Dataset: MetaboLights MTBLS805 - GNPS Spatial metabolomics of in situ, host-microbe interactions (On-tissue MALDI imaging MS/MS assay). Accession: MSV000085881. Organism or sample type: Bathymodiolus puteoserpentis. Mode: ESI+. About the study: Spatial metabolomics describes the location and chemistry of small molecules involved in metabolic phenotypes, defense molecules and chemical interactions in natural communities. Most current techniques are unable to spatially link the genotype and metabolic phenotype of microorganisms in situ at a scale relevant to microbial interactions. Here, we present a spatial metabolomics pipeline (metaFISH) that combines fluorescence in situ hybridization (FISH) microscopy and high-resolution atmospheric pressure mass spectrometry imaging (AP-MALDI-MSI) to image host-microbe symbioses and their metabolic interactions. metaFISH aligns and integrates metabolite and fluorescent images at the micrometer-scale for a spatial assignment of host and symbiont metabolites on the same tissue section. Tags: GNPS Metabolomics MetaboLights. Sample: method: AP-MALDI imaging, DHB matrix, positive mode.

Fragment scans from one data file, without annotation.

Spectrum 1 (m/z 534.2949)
104.1076	85
105.1110	3
111.8883	2
133.0133	2
167.9810	2
170.9999	2
175.9801	2
197.1188	2
224.1045	2
226.8799	2
227.1109	2
251.2609	2
276.0909	2
281.2001	2
287.7312	2
308.6902	2
329.3335	2
333.1758	3
343.8087	2
376.3800	2
417.1600	2
434.0506	2
434.0588	2
434.9622	2
437.1052	2
441.7000	2
451.7844	2
460.9227	2
465.3833	2
474.2089	3
475.2206	33
494.6945	2
510.0474	2
513.2516	2
517.5787	2
534.2941	100

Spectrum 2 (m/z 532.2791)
104.1076	86
105.1110	3
114.8741	3
137.9470	3
139.9708	3
147.8397	3
149.1220	3
162.9558	6
185.9474	3
189.7711	3
192.8192	3
207.8794	3
219.9717	5
222.9897	3
227.0819	3
237.1618	3
241.2282	3
242.8117	3
256.9935	3
281.1368	3
302.1774	4
349.1098	3
356.9948	5
372.7397	3
382.0089	3
382.1124	3
394.8468	3
404.2670	3
445.9848	3
467.5299	3
472.2135	4
473.2052	69
473.2261	17
474.2085	5
516.9257	3
532.2786	100

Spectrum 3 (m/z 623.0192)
125.9273	6
127.0344	5
130.1281	5
156.9839	5
171.0500	5
204.9162	5
205.1751	5
223.9681	5
227.1421	5
238.1597	6
247.9854	5
296.1403	5
298.0231	5
350.9866	11
353.0276	5
354.8991	5
369.3373	6
380.0227	6
414.3237	5
457.9346	5
472.0942	6
487.0028	56
498.3426	6
566.0566	6
623.0178	100

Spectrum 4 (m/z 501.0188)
122.0423	5
123.9781	6
132.8260	6
141.8752	5
143.0813	5
153.9832	5
180.1777	5
185.0889	5
187.1260	6
200.7936	5
210.9187	5
214.9716	7
217.9469	5
231.7861	5
245.2790	5
247.2333	5
283.0766	6
294.1388	5
316.3509	5
322.0782	6
350.9870	31
365.0027	54
366.2252	6
394.3142	5
412.6530	7
423.0501	6
451.8410	5
501.0182	100

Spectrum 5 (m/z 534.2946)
102.9974	3
104.1076	90
111.0371	3
117.0609	3
138.0202	3
148.9633	3
174.0532	3
215.0913	3
221.8885	3
232.2178	4
240.9886	3
258.1307	3
274.8380	3
306.9494	3
321.2291	3
333.0669	3
335.3606	3
343.0706	3
347.3421	3
395.6909	3
409.0330	3
430.8835	3
433.1236	3
438.6740	3
457.0239	3
460.4936	4
474.2083	5
475.2211	44
512.6666	3
515.7451	4
534.2943	100

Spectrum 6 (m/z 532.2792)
102.9323	6
103.1159	6
104.1077	100
167.9663	5
175.9661	6
183.9805	6
184.8530	6
186.8124	6
212.0195	6
212.0251	5
219.9719	21
220.9794	6
229.9906	7
240.7635	6
252.7440	6
253.2733	5
266.0597	7
299.2948	7
327.0595	6
336.9384	6
342.3219	6
401.0612	6
420.3344	6
430.2179	6
437.4177	6
467.3012	6
473.2051	31
479.3898	7
486.3719	6
491.2416	7
504.0274	6
532.2784	85

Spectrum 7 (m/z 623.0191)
101.1037	5
159.1851	5
172.8791	6
198.9975	5
214.9716	33
231.2568	5
238.1532	6
241.8847	5
263.7341	6
275.0500	5
289.1138	6
316.9647	6
321.9805	6
325.2612	6
327.0593	6
350.9868	100
354.2807	6
360.3172	6
384.9220	5
406.9453	5
410.0250	5
414.1314	6
416.0873	6
431.7716	6
439.2866	6
453.0854	6
485.7383	6
487.0031	43
488.0056	6
526.4105	5
532.8478	6
547.6669	6
561.0938	6
564.8844	6
606.6071	6
614.9153	5

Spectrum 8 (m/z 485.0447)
118.9772	5
144.1184	4
151.0345	4
167.1605	4
173.8638	4
198.9066	4
198.9979	35
213.0133	18
213.9637	5
227.9704	4
230.0471	5
230.9061	4
281.8100	4
292.9872	4
304.1201	4
309.3774	4
311.1724	4
313.8506	4
319.2962	4
324.8759	4
335.0131	54
342.0084	5
342.1688	4
349.0287	78
350.9871	5
369.9743	5
374.2008	5
412.3843	4
430.9969	4
432.4636	4
449.7562	4
458.2119	4
463.7202	4
464.4314	4
479.7258	5
485.0446	100

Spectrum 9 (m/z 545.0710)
103.0746	8
104.1077	100
116.1553	10
129.1136	10
139.0401	9
144.0667	9
146.9821	17
165.1187	9
170.8488	9
184.1615	8
186.1339	9
191.2140	9
256.2657	8
273.0390	59
278.1246	9
285.2955	9
295.9496	12
318.1424	10
358.0027	9
390.0291	9
393.9957	8
396.0193	10
407.4662	10
409.0544	32
428.5038	9
460.9948	11
471.9657	10
485.2634	70
486.2671	17
507.9520	9

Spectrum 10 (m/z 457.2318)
123.9743	6
131.0759	5
134.0729	5
134.9514	5
146.9820	14
162.0880	5
207.2217	6
253.0724	6
272.8259	6
316.2094	7
321.9635	6
321.9750	9
334.2519	7
352.3955	6
368.9670	6
372.0885	6
377.4512	7
378.8011	6
389.1394	6
457.2313	100

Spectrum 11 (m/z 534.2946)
104.1077	70
106.0790	5
112.0723	4
116.9427	5
133.1273	5
168.1582	5
172.0769	4
175.0428	5
189.9540	4
194.8634	5
239.7709	5
241.8161	5
243.1330	5
245.0832	4
261.7308	5
276.2226	4
276.8051	6
279.1107	5
286.7604	5
296.8259	5
306.0263	5
313.7443	4
335.8552	5
401.7650	5
407.7760	5
425.0882	5
433.4306	5
440.8363	5
475.2213	39
522.0640	5
534.2945	100

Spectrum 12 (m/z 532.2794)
104.1077	13
113.9827	2
129.1665	2
136.1271	2
155.0440	2
168.8300	2
172.1109	2
172.9636	2
194.9943	2
195.2169	2
238.2693	2
271.8239	2
281.2646	2
293.1314	2
302.8134	2
321.8951	2
326.8338	2
414.8908	2
445.4202	2
445.7513	2
449.0084	2
457.3904	2
467.2918	2
469.1539	2
473.2055	12
491.2297	3
493.5077	2
497.5216	2
514.0442	2
522.3478	2
527.7870	2
532.2789	100
